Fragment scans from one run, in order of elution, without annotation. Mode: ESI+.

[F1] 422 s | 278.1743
191.0606	100,
218.0869	79,
233.1113	75,
205.0776	69,
117.0354	69,
105.0335	51,
91.0160	47,
155.0567	44,
278.1732	43,
204.0691	41,
179.0590	36,
203.0623	31,
192.0662	29,
178.0503	26,
115.0198	23,
129.0388	20,
193.0770	16,
217.0768	13,
219.0940	10,
234.1187	9,
206.0792	8,
156.0578	7

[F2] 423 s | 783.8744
783.8740	100,
764.5257	54,
764.1941	47,
764.8635	40,
765.1946	15,
765.5198	9,
739.7440	8,
740.4963	8,
765.2649	7,
780.2036	7,
750.7512	5,
780.5376	5,
740.2386	5,
739.9940	5,
765.7639	5,
763.5275	5,
739.4995	5,
781.1818	4,
763.8477	4,
744.8386	3,
780.0356	3,
781.5305	3

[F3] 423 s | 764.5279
764.5269	100,
685.4369	5,
744.8438	4,
745.1829	3,
761.5079	2,
745.5140	2,
438.2818	2,
467.3021	2,
762.0094	2,
686.4406	2,
761.7613	1,
519.2598	1,
409.2564	1,
762.5162	1,
762.2526	1,
750.7611	1,
117.0568	1,
389.2427	1,
700.4811	1,
175.1064	1,
728.4926	1,
409.7635	1

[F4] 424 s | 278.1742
191.0604	100,
218.0877	82,
117.0358	78,
233.1109	74,
105.0338	63,
91.0157	62,
205.0779	61,
179.0587	52,
278.1740	50,
204.0698	48,
178.0525	42,
155.0569	41,
129.0379	30,
203.0625	30,
192.0678	27,
115.0208	20,
217.0780	18,
141.0408	17,
193.0787	14,
219.0926	13,
128.0281	8,
153.0421	8

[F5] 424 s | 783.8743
783.8745	100,
764.5271	60,
764.1910	47,
764.8624	37,
765.1905	12,
739.9994	11,
765.5275	11,
739.7438	5,
780.5299	5,
763.8570	5,
782.1984	5,
740.2515	5,
739.5007	5,
184.8644	4,
766.0175	4,
740.5056	4,
765.2617	4,
496.3260	4,
754.5146	4,
780.2096	4,
765.0173	4,
781.1910	4

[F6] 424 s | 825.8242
764.5258	100,
764.1933	78,
764.8585	65,
825.8251	47,
765.2004	34,
811.3139	19,
765.5319	16,
824.0536	14,
823.7958	13,
822.5569	12,
811.8110	10,
776.5237	10,
811.0631	10,
811.5615	9,
823.5566	8,
822.8174	7,
745.1835	7,
776.7776	7,
765.8684	6,
787.7797	6,
787.5270	6,
787.2831	5

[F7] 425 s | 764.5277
764.5272	100,
685.4395	5,
745.1749	3,
744.8420	2,
762.0078	2,
745.5125	2,
686.4401	2,
313.1840	1,
761.5241	1,
745.8481	1,
525.3493	1,
519.2617	1,
447.2834	1,
389.2397	1,
409.2576	1,
761.7516	1,
175.1056	1,
186.0995	1,
117.0563	1,
762.5068	1,
737.5046	1,
505.3245	1

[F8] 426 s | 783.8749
783.8755	100,
764.1888	45,
764.5230	45,
764.8610	32,
765.1974	14,
765.5178	11,
739.4966	8,
780.2131	7,
765.2623	7,
739.7502	6,
739.9999	6,
740.4953	6,
740.2503	6,
751.0062	4,
763.5153	4,
782.1942	4,
751.2518	4,
780.5386	4,
186.0998	3,
781.2048	3,
389.2473	3,
765.7625	3

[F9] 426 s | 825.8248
764.5267	100,
764.8613	82,
764.1920	59,
825.8239	53,
765.1946	30,
811.5635	22,
811.3132	22,
765.5280	15,
823.8020	14,
824.0502	10,
783.8737	8,
783.5396	8,
822.5554	8,
776.5189	8,
811.8187	8,
763.5182	7,
811.0622	7,
779.5316	6,
787.5303	6,
824.3004	6,
744.8365	6,
763.8539	6

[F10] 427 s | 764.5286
764.5267	100,
685.4395	4,
745.1824	3,
744.8455	2,
686.4465	1,
761.7599	1,
438.2817	1,
762.0009	1,
467.3028	1,
447.2832	1,
409.2609	1,
762.2625	1,
761.5117	1,
679.4628	1,
496.8246	1,
467.8041	1,
496.3256	1,
186.0975	1,
762.5069	1,
505.3285	1,
525.3508	1,
175.1070	1

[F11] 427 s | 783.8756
783.8760	100,
764.5264	56,
764.1898	54,
764.8622	35,
765.1948	17,
740.0010	13,
781.1912	11,
765.5259	9,
782.1931	8,
739.7484	7,
739.4906	7,
765.2651	5,
763.8568	4,
780.1991	4,
740.2488	4,
780.2743	3,
184.8625	3,
780.0232	3,
765.7628	3,
780.5244	2,
763.5183	2,
765.0077	2

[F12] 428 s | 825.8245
764.5264	100,
764.1920	81,
764.8604	70,
825.8221	34,
765.2001	28,
811.3148	15,
811.5627	14,
811.8166	14,
824.0543	13,
765.5311	12,
783.8734	11,
822.5617	10,
776.5247	9,
783.5339	8,
787.2786	5,
776.2737	5,
823.5484	5,
787.5361	5,
765.8701	5,
791.0342	5,
745.1750	4,
787.7739	4

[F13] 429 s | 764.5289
764.5273	100,
685.4395	4,
438.2806	1,
745.1767	1,
744.8433	1,
467.3034	1,
686.4389	1,
745.5129	1,
496.3259	1,
447.2880	1,
380.2366	1,
762.0116	1,
762.5059	1,
700.4796	1,
583.3937	1,
505.3287	1,
519.2554	1,
102.0927	1,
409.2578	1,
389.2401	1,
583.8954	1,
351.2198	1

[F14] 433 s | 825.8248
764.5266	100,
764.1927	80,
764.8624	78,
825.8211	45,
765.1971	44,
765.5340	21,
811.5621	19,
811.3154	16,
783.8746	10,
824.0571	9,
811.0633	9,
811.8191	9,
783.5408	8,
822.3239	8,
822.5683	7,
823.5546	6,
765.8667	6,
784.2073	5,
685.4365	5,
812.0648	5,
686.4414	4,
822.8184	4

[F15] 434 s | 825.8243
764.5267	100,
764.8620	76,
764.1921	61,
825.8218	36,
765.1926	36,
765.5287	15,
811.5599	12,
811.3122	11,
811.8156	9,
783.5388	9,
822.5672	7,
765.8674	7,
811.0674	6,
823.5535	6,
783.8733	5,
784.2116	5,
822.3144	5,
824.0567	4,
686.4490	4,
776.5247	4,
779.5326	4,
812.5496	4

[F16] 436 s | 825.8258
764.5265	100,
764.8616	78,
764.1934	74,
825.8199	41,
765.1965	30,
765.5285	20,
811.3115	17,
811.5569	14,
811.8120	9,
811.0588	9,
783.8711	8,
783.5364	6,
824.0522	6,
822.5629	6,
765.8619	6,
824.3116	5,
776.7711	5,
822.8234	4,
779.7778	4,
812.0630	4,
823.5654	4,
790.7867	4

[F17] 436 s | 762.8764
685.4326	100,
686.4412	31,
700.4770	31,
438.2815	28,
467.3023	25,
117.0581	24,
519.2591	24,
525.3516	23,
496.3234	22,
759.5172	22,
409.2567	21,
700.1492	19,
175.1064	19,
505.3292	18,
389.2405	17,
447.2858	17,
157.0756	17,
102.0910	17,
563.3770	17,
554.3720	16,
739.7451	16,
612.4086	15

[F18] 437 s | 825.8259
764.5281	100,
764.8623	75,
764.1953	65,
825.8218	37,
765.1949	34,
811.5619	18,
765.5280	17,
811.3124	14,
811.0658	8,
783.5435	8,
811.8120	7,
783.8751	7,
822.5627	6,
812.0625	5,
780.0316	4,
765.8620	4,
776.5314	4,
784.2124	4,
776.7706	4,
824.0568	4,
454.9643	3,
822.3289	3

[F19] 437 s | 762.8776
685.4372	100,
447.2863	37,
700.4781	34,
467.3008	33,
519.2601	29,
438.2816	28,
389.2427	27,
496.3283	25,
739.7424	24,
186.0984	24,
380.2383	23,
409.2569	23,
743.5010	23,
700.8173	21,
700.1475	20,
438.7824	20,
505.3345	20,
175.1090	19,
686.4413	18,
157.0746	17,
380.7394	17,
233.1559	16

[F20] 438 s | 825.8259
764.5276	100,
764.8618	80,
764.1937	66,
825.8228	40,
765.1956	39,
765.5287	18,
811.5651	16,
811.3151	11,
811.0655	11,
811.8141	9,
783.5483	9,
822.5697	7,
783.8740	7,
784.2082	6,
765.8655	6,
801.7845	4,
824.0568	4,
812.0674	4,
823.5582	4,
685.4431	4,
802.5438	4,
802.0298	4

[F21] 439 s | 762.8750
685.4373	100,
496.3235	39,
700.1447	37,
739.9962	34,
700.4821	32,
438.2814	32,
117.0559	32,
467.3055	30,
409.2551	29,
519.2576	28,
447.2863	28,
759.5161	25,
554.3727	23,
728.9999	20,
496.8264	20,
380.2353	19,
313.1857	18,
759.3259	18,
102.0912	18,
389.2416	18,
737.5070	18,
554.8676	17

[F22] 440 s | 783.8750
783.8733	100,
764.5281	37,
764.1930	34,
764.8643	24,
765.1944	12,
765.5239	7,
765.2617	5,
739.9931	4,
739.4924	3,
765.7711	3,
739.7508	2,
438.2833	2,
525.3406	2,
765.8672	2,
780.5301	2,
268.9809	2,
409.2542	2,
737.5073	2,
780.0317	2,
447.2891	2,
781.2432	2,
496.3204	2

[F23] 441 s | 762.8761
685.4374	100,
467.3021	42,
409.2585	41,
389.2396	35,
739.9992	34,
438.2810	28,
447.2865	28,
759.3326	27,
467.8048	26,
496.3258	26,
351.2113	24,
583.3962	24,
700.4797	24,
519.2576	22,
438.7851	22,
686.4412	22,
525.8503	21,
380.2311	21,
621.4134	20,
505.3302	20,
759.5168	20,
701.1500	19

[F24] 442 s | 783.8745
783.8752	100,
764.5286	38,
764.1934	28,
764.8607	21,
765.1973	11,
765.5190	7,
765.2659	5,
739.7487	4,
739.5009	4,
780.0292	3,
780.2788	3,
740.2396	3,
780.5314	3,
765.0029	3,
740.0092	2,
765.8629	2,
389.2424	2,
525.3490	2,
766.0205	2,
496.3244	2,
117.0564	2,
438.2857	2

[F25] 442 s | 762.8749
685.4354	100,
102.0909	37,
467.2996	35,
759.5156	34,
438.2801	30,
389.2429	29,
700.1451	27,
686.4344	27,
700.4816	25,
679.4606	25,
739.7460	24,
186.0990	24,
380.2352	24,
467.8045	23,
737.4981	22,
496.8261	22,
519.2519	22,
496.3219	18,
621.4182	18,
525.3484	17,
409.2628	17,
447.2882	17

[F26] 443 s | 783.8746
783.8743	100,
764.5267	32,
764.1910	30,
764.8618	19,
765.2001	9,
765.5225	7,
739.9915	4,
765.2649	4,
739.7446	3,
765.0162	3,
467.3028	3,
739.5014	3,
780.2727	2,
740.2463	2,
781.5243	2,
765.7634	2,
780.5448	1,
766.0224	1,
233.1522	1,
554.3747	1,
701.4308	1,
505.3327	1

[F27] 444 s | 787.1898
783.8737	100,
784.2082	73,
783.5392	63,
784.5428	39,
764.5274	38,
764.1939	30,
764.8593	27,
784.8780	16,
765.1960	14,
765.5275	6,
785.2111	5,
783.2025	4,
785.5435	3

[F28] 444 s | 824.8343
764.5269	100,
764.1921	81,
764.8597	76,
765.1958	44,
765.5317	18,
822.5690	11,
811.3175	10,
811.5619	8,
783.5416	8,
783.8749	8,
822.3137	7,
811.0588	6,
765.8654	6,
811.8107	6,
798.8834	5,
685.4348	5,
780.0263	5,
802.5380	5,
784.2092	5,
798.5502	5,
812.0653	4,
802.8876	4

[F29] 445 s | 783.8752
783.8760	100,
764.5253	29,
764.1928	26,
764.8618	16,
765.1942	8,
765.5280	6,
496.3277	4,
765.2649	3,
739.7544	2,
739.9985	2,
765.7734	2,
765.0124	2,
467.3010	2,
268.9809	2,
780.0353	2,
117.0575	2,
780.2781	2,
766.0187	2,
743.2529	2,
389.2426	1,
186.9729	1,
780.5395	1

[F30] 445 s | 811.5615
811.5632	100,
764.5255	55,
764.1932	50,
783.8755	34,
764.8620	34,
783.5409	25,
784.2115	24,
765.5175	19,
765.7653	13,
765.1986	13,
765.2709	12,
784.5443	11,
765.0177	10,
791.2854	6,
776.2739	6,
782.8690	5,
766.0134	5,
808.2183	5,
808.5504	5,
415.9288	4,
784.8789	4,
473.9775	4

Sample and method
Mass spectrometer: impact HD
Preparation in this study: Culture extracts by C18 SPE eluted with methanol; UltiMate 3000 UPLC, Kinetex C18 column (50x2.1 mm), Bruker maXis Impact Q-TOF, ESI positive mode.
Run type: pooled QC
Study: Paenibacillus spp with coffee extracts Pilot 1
